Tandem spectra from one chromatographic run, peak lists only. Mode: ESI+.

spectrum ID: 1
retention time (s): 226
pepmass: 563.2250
mz | I(rel)
:-: | :-:
179.0016 | 1344
234.1243 | 1323
246.0734 | 1407
249.1128 | 1786
250.0985 | 1344
251.1324 | 1807
254.1160 | 1702
323.1514 | 1155
335.1224 | 1135
335.1843 | 2563
337.1049 | 10000
338.1073 | 1807
339.1123 | 1932
342.1138 | 1366
345.1322 | 1302
349.1774 | 1198
351.1828 | 1135
383.1419 | 1218
386.1951 | 1198
445.1066 | 1177
471.2618 | 1177
517.7218 | 1282
$$$$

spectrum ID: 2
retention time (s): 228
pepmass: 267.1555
mz | I(rel)
:-: | :-:
85.0679 | 1788
105.0306 | 1920
131.0230 | 2086
137.1069 | 1688
172.0959 | 2417
199.0949 | 1589
199.1454 | 2020
207.1361 | 1854
213.0871 | 1688
221.1311 | 2086
221.1548 | 2749
227.0358 | 1688
231.1796 | 2915
234.0968 | 1854
237.0715 | 1887
237.2038 | 1953
248.1048 | 1788
249.1501 | 1920
251.0982 | 3708
251.1675 | 1655
258.1282 | 1755
267.1573 | 10000
$$$$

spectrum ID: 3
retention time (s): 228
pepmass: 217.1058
mz | I(rel)
:-: | :-:
83.0881 | 2332
99.0463 | 2288
105.0335 | 4170
139.1140 | 2959
158.0762 | 3677
159.9691 | 2152
160.9945 | 4485
173.0220 | 2288
185.1583 | 3408
194.0718 | 2690
194.9424 | 3364
195.0479 | 5200
196.0544 | 2422
197.0132 | 2288
199.1307 | 2512
201.0889 | 2422
204.0552 | 5469
205.0952 | 2781
207.0960 | 2377
215.0235 | 2646
215.0306 | 3093
217.1039 | 10000
$$$$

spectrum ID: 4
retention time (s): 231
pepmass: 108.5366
mz | I(rel)
:-: | :-:
87.0024 | 4050
96.4790 | 5601
97.5207 | 5430
97.9925 | 4309
98.5113 | 10000
98.5285 | 6206
98.6095 | 2069
98.8821 | 2069
$$$$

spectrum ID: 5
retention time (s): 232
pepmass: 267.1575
mz | I(rel)
:-: | :-:
81.0724 | 1746
94.0686 | 2126
110.9723 | 1777
118.0952 | 1587
127.0750 | 1777
143.1028 | 1619
149.0595 | 2222
172.0947 | 1587
177.1283 | 1650
181.0928 | 1777
185.0878 | 1936
186.1144 | 2380
194.9894 | 1682
200.0806 | 2285
209.1190 | 1936
219.0750 | 1650
227.1061 | 2253
249.1475 | 3079
257.1259 | 1746
259.0807 | 1777
265.1351 | 1682
267.1563 | 10000
$$$$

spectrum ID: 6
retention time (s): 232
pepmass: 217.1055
mz | I(rel)
:-: | :-:
93.0628 | 2314
105.0332 | 4380
141.0930 | 2479
152.1140 | 2603
153.9365 | 2810
154.0524 | 3018
173.0663 | 2231
179.0024 | 2603
182.0680 | 2810
185.0905 | 3306
194.0688 | 3181
194.0882 | 5869
195.0508 | 4504
197.0093 | 3555
198.0301 | 2231
200.0759 | 2314
201.1902 | 2686
204.0542 | 2644
207.0586 | 2438
212.0751 | 2273
215.0274 | 2231
217.1044 | 10000
$$$$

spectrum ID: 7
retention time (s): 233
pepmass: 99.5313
mz | I(rel)
:-: | :-:
88.0221 | 8872
89.0355 | 2634
96.0069 | 2849
97.0294 | 10000
98.0298 | 3064
$$$$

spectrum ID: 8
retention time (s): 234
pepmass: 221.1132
mz | I(rel)
:-: | :-:
85.0953 | 4272
105.0344 | 6729
135.1120 | 4182
161.0673 | 5000
163.0008 | 5361
163.0262 | 4272
172.0765 | 4272
177.0066 | 4636
178.0716 | 5635
178.9987 | 4182
184.0020 | 4182
188.1051 | 5000
195.0755 | 5361
195.1255 | 5000
197.0130 | 4636
197.0493 | 5000
199.0527 | 4363
209.0861 | 6089
209.0946 | 5908
212.1042 | 6636
214.1010 | 4910
221.1144 | 10000
$$$$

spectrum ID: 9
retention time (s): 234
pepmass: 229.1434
mz | I(rel)
:-: | :-:
89.0561 | 5962
95.0857 | 7158
101.0608 | 5596
107.0348 | 5596
109.1016 | 5415
116.0281 | 5781
143.1171 | 5962
147.1167 | 8350
149.0352 | 5503
149.0633 | 9268
152.8113 | 5869
154.0426 | 5503
155.1055 | 5596
179.0040 | 6328
188.0124 | 5688
196.0904 | 6421
197.0130 | 5596
200.0862 | 5962
209.0862 | 6328
211.1366 | 7798
212.1621 | 10000
213.2523 | 6421
$$$$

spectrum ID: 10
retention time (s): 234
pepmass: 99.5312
mz | I(rel)
:-: | :-:
87.5038 | 10000
88.0029 | 8120
88.0226 | 1881
88.0626 | 990
88.5259 | 5547
90.5256 | 5942
91.8356 | 2874
96.5082 | 5054
99.5336 | 7129
$$$$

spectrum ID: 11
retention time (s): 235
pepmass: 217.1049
mz | I(rel)
:-: | :-:
81.0331 | 1985
85.0055 | 2659
87.0413 | 2023
97.0676 | 2135
105.0344 | 2659
107.0842 | 2285
131.0070 | 2360
135.0589 | 2546
147.9717 | 2059
157.0778 | 1985
158.0286 | 2173
160.9992 | 2546
162.0579 | 1985
168.0552 | 2209
186.0385 | 2397
186.0629 | 2135
195.0423 | 2209
197.0069 | 2209
204.0722 | 4045
211.0429 | 2059
215.0226 | 4607
217.1041 | 10000
$$$$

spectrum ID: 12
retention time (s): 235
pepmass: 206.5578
mz | I(rel)
:-: | :-:
105.0331 | 10000
106.9094 | 3101
107.0245 | 3625
107.0862 | 3042
126.9697 | 3274
129.9963 | 3743
150.0491 | 3450
156.9757 | 2515
160.9891 | 3625
163.1075 | 3042
164.9950 | 2983
165.9433 | 2632
172.0922 | 3684
182.0869 | 2983
187.0724 | 3215
194.0855 | 2690
195.0478 | 2690
195.1284 | 3918
199.0611 | 4443
199.1172 | 4270
201.0549 | 2632
204.0685 | 6899
$$$$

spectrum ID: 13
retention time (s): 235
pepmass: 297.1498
mz | I(rel)
:-: | :-:
88.0440 | 6475
95.0508 | 6855
99.0779 | 7808
121.0717 | 6382
123.0839 | 7046
168.0604 | 5811
169.1007 | 6191
191.0369 | 6001
197.1219 | 6094
199.0762 | 7144
209.1191 | 5522
225.0964 | 6953
237.0900 | 7905
239.0414 | 7715
257.2526 | 6094
259.1352 | 6284
266.0879 | 6855
275.0898 | 6191
278.1367 | 6191
279.1435 | 8569
280.1330 | 10000
295.1924 | 8477
$$$$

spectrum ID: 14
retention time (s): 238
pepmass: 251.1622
mz | I(rel)
:-: | :-:
97.0971 | 3489
127.1110 | 2396
149.1325 | 2551
149.9397 | 2708
167.0490 | 2448
175.1284 | 2708
178.0691 | 2864
180.0484 | 2969
189.9696 | 3438
199.0865 | 3438
200.0639 | 3074
211.0863 | 2708
227.1197 | 2917
229.0744 | 2396
230.0414 | 2761
230.0836 | 2551
230.1168 | 3958
233.0819 | 2500
233.1123 | 2656
233.1760 | 3699
234.1029 | 3125
251.1620 | 10000
$$$$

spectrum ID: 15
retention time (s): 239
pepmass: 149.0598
mz | I(rel)
:-: | :-:
101.1289 | 777
105.0344 | 2214
121.0259 | 1041
128.0340 | 674
130.0124 | 630
132.0058 | 836
137.0535 | 821
138.9734 | 513
145.0742 | 762
147.0518 | 923
149.0619 | 10000
$$$$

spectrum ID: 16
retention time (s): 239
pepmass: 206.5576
mz | I(rel)
:-: | :-:
96.0849 | 3740
98.0575 | 4045
102.9706 | 3894
105.0357 | 10000
107.0987 | 4580
124.1207 | 3511
125.9860 | 3740
132.9715 | 4045
137.1000 | 4045
145.0527 | 5269
160.9926 | 6182
165.0610 | 4580
179.0000 | 3589
179.0335 | 3894
184.0104 | 5190
186.0836 | 4580
189.1267 | 3740
194.1051 | 5039
195.0485 | 8701
197.0161 | 4810
197.0914 | 4734
203.1041 | 4810
$$$$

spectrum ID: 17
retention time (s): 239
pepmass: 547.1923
mz | I(rel)
:-: | :-:
83.0537 | 1191
89.0581 | 963
109.0623 | 1011
166.9489 | 1060
213.0929 | 881
233.0765 | 1387
233.1579 | 1109
237.0875 | 1028
253.0996 | 1044
292.0879 | 881
329.9922 | 946
337.1042 | 10000
337.1570 | 930
338.1073 | 3752
339.1123 | 1060
380.2287 | 946
438.5330 | 914
497.2057 | 897
519.0164 | 1125
520.9931 | 1142
523.0509 | 1158
545.2903 | 897
$$$$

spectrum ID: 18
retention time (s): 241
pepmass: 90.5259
mz | I(rel)
:-: | :-:
79.0161 | 8696
88.0198 | 10000
88.9961 | 1014
89.0224 | 4783
$$$$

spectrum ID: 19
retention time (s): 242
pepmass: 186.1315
mz | I(rel)
:-: | :-:
75.0270 | 1459
85.0697 | 1852
99.0601 | 1459
99.0760 | 1436
120.0457 | 1273
127.0325 | 1088
127.0751 | 1597
127.0942 | 3472
130.1097 | 1111
144.0010 | 2037
144.0582 | 1459
145.1039 | 4443
163.0288 | 1111
163.1155 | 10000
163.1421 | 1597
164.0662 | 1412
165.0660 | 1250
175.0547 | 1875
177.0544 | 1436
181.0850 | 1111
181.1266 | 2546
186.1323 | 7222
$$$$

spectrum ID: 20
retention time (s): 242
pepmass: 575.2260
mz | I(rel)
:-: | :-:
210.0498 | 817
233.0817 | 735
254.9692 | 992
261.1083 | 6406
262.1139 | 793
277.1212 | 828
336.1786 | 864
337.1056 | 10000
338.1082 | 1902
338.8560 | 641
365.1368 | 1202
366.1406 | 817
378.4164 | 782
380.0696 | 654
397.2164 | 688
398.1402 | 910
411.1699 | 1003
416.1679 | 723
459.1370 | 688
491.1108 | 782
539.3448 | 887
559.3180 | 735
$$$$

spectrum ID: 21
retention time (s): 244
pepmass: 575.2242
mz | I(rel)
:-: | :-:
143.0696 | 1477
158.0887 | 1583
239.0938 | 2744
239.1843 | 1715
251.0604 | 1636
261.1112 | 4434
268.1156 | 1636
308.2239 | 1636
309.2055 | 1610
322.1192 | 1663
337.1040 | 6807
338.1104 | 1477
344.1467 | 1583
365.1388 | 10000
366.1387 | 3245
370.1850 | 1688
370.7552 | 1847
413.2123 | 1531
415.2586 | 1504
417.2312 | 2242
425.7621 | 1768
495.2258 | 2242
$$$$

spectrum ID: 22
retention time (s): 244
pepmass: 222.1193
mz | I(rel)
:-: | :-:
97.0853 | 1390
127.0504 | 1076
131.0053 | 2534
135.1190 | 1307
136.0636 | 1076
139.1116 | 977
145.1077 | 1010
149.1324 | 1027
151.0762 | 944
157.0131 | 944
157.0779 | 1060
166.8460 | 977
172.0748 | 1458
172.0948 | 1010
180.0617 | 944
185.0798 | 1109
187.0514 | 1126
200.0935 | 994
201.1029 | 1357
213.1121 | 2947
214.1273 | 1027
222.1204 | 10000
$$$$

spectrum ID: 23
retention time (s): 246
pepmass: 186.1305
mz | I(rel)
:-: | :-:
83.0482 | 6152
116.0051 | 4519
118.0780 | 7402
125.0637 | 7021
127.0347 | 5386
127.0907 | 5771
129.0527 | 5288
134.1017 | 6440
136.0659 | 4807
144.0009 | 5386
145.1042 | 6152
146.1008 | 5098
146.9938 | 5190
157.0554 | 8940
163.1145 | 9810
164.0661 | 5190
164.1200 | 5288
166.0764 | 5962
167.1209 | 4905
169.1217 | 6729
181.1314 | 5190
186.1289 | 10000
$$$$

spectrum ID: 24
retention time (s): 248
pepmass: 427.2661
mz | I(rel)
:-: | :-:
97.0696 | 666
149.0499 | 677
171.1078 | 1355
183.0962 | 736
191.0752 | 631
226.1020 | 689
237.0782 | 864
239.0630 | 666
281.1790 | 841
302.1250 | 864
309.1492 | 654
324.1849 | 689
341.1068 | 771
341.1839 | 736
343.1773 | 654
350.0918 | 643
355.0532 | 713
367.1715 | 631
400.1699 | 654
425.2542 | 934
425.2903 | 981
427.2674 | 10000
$$$$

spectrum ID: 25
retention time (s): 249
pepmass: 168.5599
mz | I(rel)
:-: | :-:
85.9651 | 5361
105.0348 | 10000
105.0856 | 1000
106.0334 | 5361
108.9356 | 5273
111.0080 | 1545
115.0003 | 1637
128.0182 | 4546
129.0370 | 2817
133.0173 | 4456
133.0838 | 6274
141.9778 | 4727
143.9986 | 5273
145.0000 | 5361
150.0322 | 6001
150.0638 | 1727
151.0300 | 4456
153.0081 | 4456
157.0508 | 5908
163.0085 | 4819
164.0433 | 3364
166.0555 | 3999
$$$$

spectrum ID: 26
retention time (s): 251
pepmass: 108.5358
mz | I(rel)
:-: | :-:
87.0079 | 10000
87.0765 | 1154
97.0304 | 8335
106.9957 | 8335
$$$$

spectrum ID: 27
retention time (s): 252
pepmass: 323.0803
mz | I(rel)
:-: | :-:
93.0705 | 4705
105.0386 | 5631
114.0922 | 5040
123.0882 | 5292
143.0029 | 4452
159.1151 | 4788
160.9908 | 10000
165.0965 | 6892
177.1283 | 4369
189.0470 | 4957
197.0151 | 5378
215.0173 | 9243
219.0574 | 4874
246.1012 | 4369
257.1482 | 5462
262.1201 | 5462
287.1914 | 5545
296.0903 | 5126
303.1314 | 4538
307.1599 | 5966
307.1912 | 7311
313.0989 | 8234
$$$$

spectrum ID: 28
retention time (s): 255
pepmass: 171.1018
mz | I(rel)
:-: | :-:
87.0427 | 10000
93.0552 | 5117
99.0423 | 4331
99.0562 | 4331
101.0229 | 3623
103.0291 | 4568
105.0305 | 4094
107.0880 | 4409
107.1027 | 5903
109.0996 | 4253
111.0751 | 3857
115.0408 | 3308
123.0795 | 3938
123.1192 | 4016
125.1060 | 3542
139.0413 | 2520
140.1218 | 3938
148.0467 | 3623
153.0927 | 4961
153.9712 | 3308
171.0985 | 8423
$$$$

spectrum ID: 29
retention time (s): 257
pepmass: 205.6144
mz | I(rel)
:-: | :-:
81.0693 | 521
105.0338 | 941
109.1182 | 492
129.0585 | 992
130.0847 | 536
136.0659 | 630
141.1273 | 724
143.0546 | 768
145.0670 | 521
153.0671 | 507
161.0850 | 514
167.0908 | 616
172.1122 | 688
176.0983 | 2166
181.0903 | 521
185.1006 | 4534
185.1300 | 536
186.0614 | 543
194.1070 | 10000
194.1548 | 543
203.1134 | 3967
203.1408 | 507
$$$$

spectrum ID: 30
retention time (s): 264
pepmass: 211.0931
mz | I(rel)
:-: | :-:
90.1100 | 1760
105.0331 | 3772
105.0673 | 1732
129.1026 | 1704
130.0909 | 2346
133.1045 | 1760
141.0294 | 1871
149.0602 | 10000
153.9935 | 1760
156.0505 | 1899
157.0306 | 1648
161.0624 | 1927
167.1468 | 1704
169.0784 | 2905
170.0656 | 3325
188.0774 | 4775
189.0801 | 1704
191.0371 | 1676
191.0921 | 1984
192.1039 | 1732
193.1257 | 1732
194.1632 | 1676
$$$$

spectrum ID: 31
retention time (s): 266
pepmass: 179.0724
mz | I(rel)
:-: | :-:
87.0395 | 986
105.0306 | 2812
107.0490 | 4182
119.0849 | 1298
134.0167 | 1010
139.0343 | 1755
139.9666 | 1178
145.0431 | 1443
147.0446 | 1538
151.0910 | 1130
157.0467 | 1394
162.9908 | 1394
163.9924 | 1587
166.0536 | 1010
169.0543 | 1274
170.0665 | 10000
171.0818 | 1106
179.0732 | 9565
$$$$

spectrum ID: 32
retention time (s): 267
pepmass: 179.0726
mz | I(rel)
:-: | :-:
84.9580 | 2035
107.0538 | 5708
108.0493 | 2124
109.1038 | 2124
143.1054 | 1549
155.9736 | 1726
160.0573 | 3054
160.9817 | 1327
161.0594 | 2522
165.0074 | 2610
168.0580 | 2700
169.0595 | 797
170.0672 | 6592
171.0299 | 1549
179.0699 | 10000
$$$$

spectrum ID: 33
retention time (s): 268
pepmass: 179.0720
mz | I(rel)
:-: | :-:
96.0635 | 2534
105.0325 | 4131
106.0314 | 2159
107.0490 | 2771
115.0046 | 2629
135.0822 | 1831
135.1191 | 2722
137.0744 | 1643
143.9939 | 1033
147.0783 | 3052
151.1008 | 2159
154.0576 | 2864
156.0729 | 3804
159.9893 | 1643
161.0636 | 3616
163.0289 | 1174
169.0801 | 2629
170.0677 | 9106
171.0662 | 2676
173.0482 | 2065
179.0710 | 10000
$$$$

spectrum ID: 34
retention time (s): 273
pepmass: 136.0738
mz | I(rel)
:-: | :-:
104.0324 | 2783
113.0301 | 3977
124.0496 | 2954
136.0743 | 10000
$$$$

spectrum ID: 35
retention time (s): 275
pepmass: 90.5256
mz | I(rel)
:-: | :-:
79.0174 | 5771
80.0197 | 1692
87.0005 | 1318
87.9992 | 1268
88.0229 | 10000
88.0701 | 448
$$$$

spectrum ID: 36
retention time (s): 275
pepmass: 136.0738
mz | I(rel)
:-: | :-:
94.0629 | 1208
112.0221 | 2454
115.0429 | 2820
122.0252 | 1904
123.9634 | 1245
134.0603 | 2014
136.0732 | 10000
$$$$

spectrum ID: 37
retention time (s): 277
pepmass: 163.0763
mz | I(rel)
:-: | :-:
77.0387 | 2515
105.0325 | 7368
112.0347 | 3215
121.9703 | 4036
131.0093 | 3333
131.0526 | 1754
137.0557 | 3157
140.0277 | 2164
140.9845 | 2515
142.0677 | 3684
144.9927 | 2632
152.0676 | 3743
153.0646 | 3860
163.0776 | 10000
$$$$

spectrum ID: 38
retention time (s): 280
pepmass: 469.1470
mz | I(rel)
:-: | :-:
89.0599 | 201
126.0640 | 201
135.1213 | 304
151.0419 | 212
225.1015 | 220
233.0798 | 564
233.1060 | 198
242.0911 | 205
245.0668 | 205
254.0983 | 227
277.0577 | 362
287.1140 | 227
298.2152 | 212
318.6776 | 315
322.2117 | 242
337.1231 | 231
348.1598 | 198
371.1646 | 212
379.2170 | 216
383.1219 | 201
466.2185 | 201
469.1484 | 10000
$$$$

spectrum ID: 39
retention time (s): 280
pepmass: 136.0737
mz | I(rel)
:-: | :-:
83.0155 | 1487
94.0667 | 1224
115.0301 | 1254
117.0454 | 2070
124.0563 | 1661
136.0743 | 10000
$$$$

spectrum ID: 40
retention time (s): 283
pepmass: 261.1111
mz | I(rel)
:-: | :-:
114.0874 | 1425
115.0937 | 1621
120.0870 | 1254
137.0277 | 1302
143.9950 | 1376
164.9663 | 1302
167.0438 | 1376
179.0067 | 1647
186.1198 | 1351
187.0976 | 1400
195.9652 | 1254
203.0359 | 1523
208.0985 | 1278
216.0224 | 1917
219.1634 | 1204
220.0355 | 1647
221.0826 | 1351
235.0894 | 1254
242.1066 | 1351
243.0851 | 1229
251.1327 | 1278
261.1143 | 10000
$$$$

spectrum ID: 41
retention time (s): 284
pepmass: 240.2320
mz | I(rel)
:-: | :-:
95.0469 | 2120
105.0362 | 2142
114.0938 | 1451
123.1214 | 1405
125.0037 | 1383
140.1076 | 1451
163.0211 | 1774
163.0757 | 4724
164.0784 | 2142
169.0619 | 1245
183.1730 | 1267
195.0506 | 1475
195.1311 | 1613
213.0253 | 1290
216.1101 | 1451
219.0751 | 1567
219.1192 | 1313
221.1517 | 1290
229.1074 | 1475
231.0404 | 1451
233.0544 | 1428
240.2301 | 10000
$$$$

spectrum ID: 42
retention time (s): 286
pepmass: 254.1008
mz | I(rel)
:-: | :-:
84.9781 | 5414
121.0280 | 5048
127.0774 | 5873
149.1349 | 10000
161.0977 | 6329
163.1152 | 5873
172.0959 | 7157
175.0101 | 6788
177.0756 | 5140
177.1098 | 5599
181.1198 | 5048
185.9763 | 5781
186.9917 | 5599
194.0884 | 7247
195.0757 | 5322
212.1059 | 6698
213.1568 | 5507
223.0779 | 5873
237.1511 | 7986
239.1503 | 6788
249.0452 | 5781
251.0982 | 5140
$$$$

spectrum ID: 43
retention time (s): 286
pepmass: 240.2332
mz | I(rel)
:-: | :-:
84.9708 | 4453
101.0589 | 4219
105.0316 | 7109
107.0842 | 4688
133.0953 | 4531
136.0567 | 5469
137.0977 | 5625
147.0035 | 4688
160.9943 | 5078
163.0762 | 10000
164.0809 | 4688
166.1406 | 5156
177.1126 | 4922
182.1219 | 4453
194.1050 | 4375
196.0795 | 6016
199.0781 | 4375
200.1174 | 4922
203.0135 | 4844
222.1316 | 5391
227.1227 | 4766
240.2304 | 6719
$$$$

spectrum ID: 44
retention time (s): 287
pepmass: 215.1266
mz | I(rel)
:-: | :-:
105.0534 | 10000
114.0918 | 2284
121.0292 | 2588
121.0762 | 2742
126.9945 | 2842
145.0312 | 2234
151.0079 | 2385
167.0414 | 2284
169.0595 | 4314
175.0785 | 2488
177.0650 | 2488
177.9949 | 2284
187.0733 | 2488
192.0910 | 3096
193.0999 | 3250
194.0996 | 2842
195.0869 | 2742
197.0120 | 2793
203.1108 | 2588
205.0811 | 2588
207.1963 | 2944
215.1236 | 3604
$$$$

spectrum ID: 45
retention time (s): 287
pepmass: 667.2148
mz | I(rel)
:-: | :-:
225.1137 | 629
284.1608 | 649
335.1893 | 784
335.2279 | 721
337.1047 | 10000
337.1655 | 701
338.1092 | 1732
351.1745 | 1443
351.2069 | 907
353.1021 | 6855
353.2380 | 1165
354.1043 | 2690
365.1356 | 753
371.1171 | 639
385.1839 | 887
393.2679 | 691
414.1507 | 681
429.2647 | 907
489.2198 | 681
500.1005 | 732
549.2446 | 629
647.3669 | 629
$$$$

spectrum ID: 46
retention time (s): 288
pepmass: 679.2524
mz | I(rel)
:-: | :-:
131.0254 | 911
147.1193 | 911
153.1681 | 939
223.0869 | 911
274.1591 | 1084
295.0809 | 954
336.2262 | 939
337.1067 | 3425
338.1049 | 1026
345.3799 | 1011
347.1483 | 983
349.1951 | 1893
351.1918 | 925
353.0964 | 5391
365.1375 | 10000
366.1375 | 2443
369.1871 | 1735
387.2124 | 1272
388.2100 | 1359
411.1338 | 983
481.5661 | 1069
529.7016 | 983
$$$$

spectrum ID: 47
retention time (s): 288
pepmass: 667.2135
mz | I(rel)
:-: | :-:
162.9248 | 991
219.1139 | 1022
237.0569 | 1071
239.0570 | 991
276.2204 | 1071
321.1851 | 1038
325.2188 | 1198
336.2480 | 1071
337.1030 | 10000
337.1973 | 1134
338.1113 | 2173
353.1003 | 10000
353.2261 | 1949
354.1036 | 1932
356.7036 | 1086
374.4049 | 991
412.1502 | 1071
458.2004 | 1054
549.2239 | 1262
605.1707 | 975
609.2533 | 1150
665.4362 | 1725
$$$$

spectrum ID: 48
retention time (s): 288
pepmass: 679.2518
mz | I(rel)
:-: | :-:
123.0818 | 699
149.0597 | 753
179.0042 | 939
254.1635 | 666
298.9576 | 731
333.1591 | 655
337.1040 | 5166
338.1077 | 666
339.1084 | 950
349.1923 | 721
349.3149 | 655
351.1790 | 742
351.2089 | 775
353.0994 | 1376
364.2266 | 731
365.1346 | 10000
366.1332 | 2391
493.2812 | 699
511.0437 | 688
562.8248 | 699
637.3795 | 666
677.3831 | 1026
$$$$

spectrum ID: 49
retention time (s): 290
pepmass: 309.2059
mz | I(rel)
:-: | :-:
95.0858 | 3792
109.1038 | 3242
137.1302 | 3296
149.0953 | 3735
167.1493 | 3352
179.1159 | 3406
181.1225 | 3792
189.1101 | 3296
193.1220 | 7197
197.0523 | 4121
202.1093 | 4121
205.1265 | 3462
210.0967 | 3242
210.1515 | 3352
258.1314 | 3186
267.1139 | 3132
268.1840 | 3242
283.0223 | 4285
291.1956 | 10000
291.2525 | 3186
303.0277 | 3682
309.2024 | 5933
$$$$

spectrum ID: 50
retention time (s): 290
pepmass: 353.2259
mz | I(rel)
:-: | :-:
94.0784 | 3093
99.0503 | 3452
121.1111 | 2600
123.1170 | 2959
153.1237 | 2646
160.9892 | 4485
161.1052 | 2915
167.1051 | 2556
202.0458 | 2959
215.0943 | 2512
241.1950 | 2690
249.1487 | 4663
258.1090 | 2690
266.1692 | 3364
267.1464 | 2646
273.6983 | 2600
277.2188 | 2556
282.0999 | 4619
287.2389 | 2600
313.0632 | 3228
351.2174 | 3049
353.2303 | 10000
$$$$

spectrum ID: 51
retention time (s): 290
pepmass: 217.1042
mz | I(rel)
:-: | :-:
105.0347 | 10000
109.1058 | 5415
121.0630 | 3264
143.0506 | 3889
153.0720 | 3542
154.0778 | 4236
160.9881 | 3542
178.1142 | 3750
183.0972 | 3750
185.1023 | 8818
186.0928 | 5557
193.0014 | 4097
193.1040 | 3472
195.0396 | 4167
195.0924 | 3542
195.9375 | 3682
196.0906 | 3889
197.1807 | 3958
199.0640 | 3818
204.0526 | 5210
208.9858 | 3193
217.1041 | 8682
$$$$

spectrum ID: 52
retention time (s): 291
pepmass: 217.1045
mz | I(rel)
:-: | :-:
99.0779 | 2871
105.0329 | 3613
105.0551 | 2722
106.0367 | 4307
106.0538 | 3020
123.0883 | 3464
135.1144 | 2524
138.1308 | 3464
140.0276 | 2524
157.0205 | 3318
165.0889 | 2426
175.0915 | 3169
179.0009 | 3911
180.0048 | 2920
184.0965 | 2722
187.0840 | 2426
193.0013 | 2524
193.0952 | 2920
195.0918 | 3367
206.0871 | 3069
207.0984 | 3367
217.1039 | 10000
$$$$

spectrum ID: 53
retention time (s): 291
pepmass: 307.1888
mz | I(rel)
:-: | :-:
81.0724 | 7339
113.0577 | 5747
114.1171 | 6597
122.1065 | 5957
135.1190 | 5957
145.0837 | 10000
173.1407 | 5957
178.1220 | 6597
180.1124 | 7021
188.0697 | 7021
189.0908 | 5747
189.1270 | 5850
197.1275 | 6064
210.9418 | 5640
220.1417 | 6382
274.1917 | 6064
281.1689 | 7661
285.1400 | 6172
285.1702 | 5957
285.2776 | 6382
289.1802 | 6489
291.1893 | 9785
$$$$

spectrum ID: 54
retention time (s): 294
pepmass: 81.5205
mz | I(rel)
:-: | :-:
78.9243 | 8364
79.0197 | 10000
80.0144 | 8854
$$$$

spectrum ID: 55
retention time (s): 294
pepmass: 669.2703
mz | I(rel)
:-: | :-:
104.1075 | 1098
135.0844 | 1477
155.1105 | 1158
167.0824 | 1138
240.0662 | 1257
241.0745 | 1158
287.1626 | 1098
291.0862 | 1158
309.1670 | 1637
325.1199 | 1098
331.1342 | 1218
337.1005 | 1876
345.1740 | 1238
353.0979 | 1836
359.1784 | 1876
442.0161 | 1257
465.7467 | 1257
532.7622 | 1277
549.2236 | 1556
550.4132 | 1138
609.2547 | 1218
669.2725 | 10000
$$$$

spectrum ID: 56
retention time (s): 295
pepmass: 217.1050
mz | I(rel)
:-: | :-:
97.9928 | 1553
105.0282 | 1761
125.0949 | 1613
125.9862 | 1582
139.0366 | 2000
154.0526 | 1582
154.0772 | 1671
158.0862 | 1254
160.9841 | 1134
168.1016 | 1671
172.0974 | 1522
175.0757 | 1433
186.0861 | 1702
187.1221 | 1224
193.0897 | 1731
194.1030 | 1553
195.0090 | 1313
195.0563 | 2000
195.1145 | 1702
197.0117 | 1224
213.0841 | 1284
217.1048 | 10000
$$$$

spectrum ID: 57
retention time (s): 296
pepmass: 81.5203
mz | I(rel)
:-: | :-:
79.0179 | 10000
$$$$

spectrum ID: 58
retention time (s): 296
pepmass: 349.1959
mz | I(rel)
:-: | :-:
85.0641 | 1412
91.0579 | 1389
114.1064 | 1436
130.0869 | 1459
132.0809 | 1459
149.0594 | 1552
151.1182 | 1343
155.1054 | 1528
188.0341 | 1482
189.1235 | 1320
205.0835 | 1666
255.1022 | 1921
277.2106 | 1436
314.2169 | 1482
321.1809 | 1412
327.0187 | 1389
327.1769 | 1389
340.1266 | 1528
341.6831 | 1389
347.1833 | 1366
347.2195 | 1505
349.1949 | 10000
$$$$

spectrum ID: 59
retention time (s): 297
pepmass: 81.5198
mz | I(rel)
:-: | :-:
79.0156 | 10000
79.0550 | 3247
$$$$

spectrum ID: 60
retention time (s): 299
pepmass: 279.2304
mz | I(rel)
:-: | :-:
93.8798 | 4521
97.0990 | 4609
100.0202 | 4609
127.1109 | 10000
131.0730 | 4871
134.0626 | 5737
149.0603 | 4871
154.1364 | 5391
157.1277 | 5566
183.1024 | 4695
186.1036 | 7217
192.1404 | 4609
194.1160 | 6260
207.0558 | 5220
219.1745 | 6001
237.1462 | 5479
250.1506 | 5737
256.1068 | 4521
260.1796 | 5303
260.2053 | 4871
262.2264 | 4783
277.2156 | 4871
$$$$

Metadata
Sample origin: Homo sapiens
Mass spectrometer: maXis (Bruker Daltonics maXis series)
Preparation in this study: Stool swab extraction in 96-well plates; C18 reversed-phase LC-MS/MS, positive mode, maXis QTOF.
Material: human stool
Title: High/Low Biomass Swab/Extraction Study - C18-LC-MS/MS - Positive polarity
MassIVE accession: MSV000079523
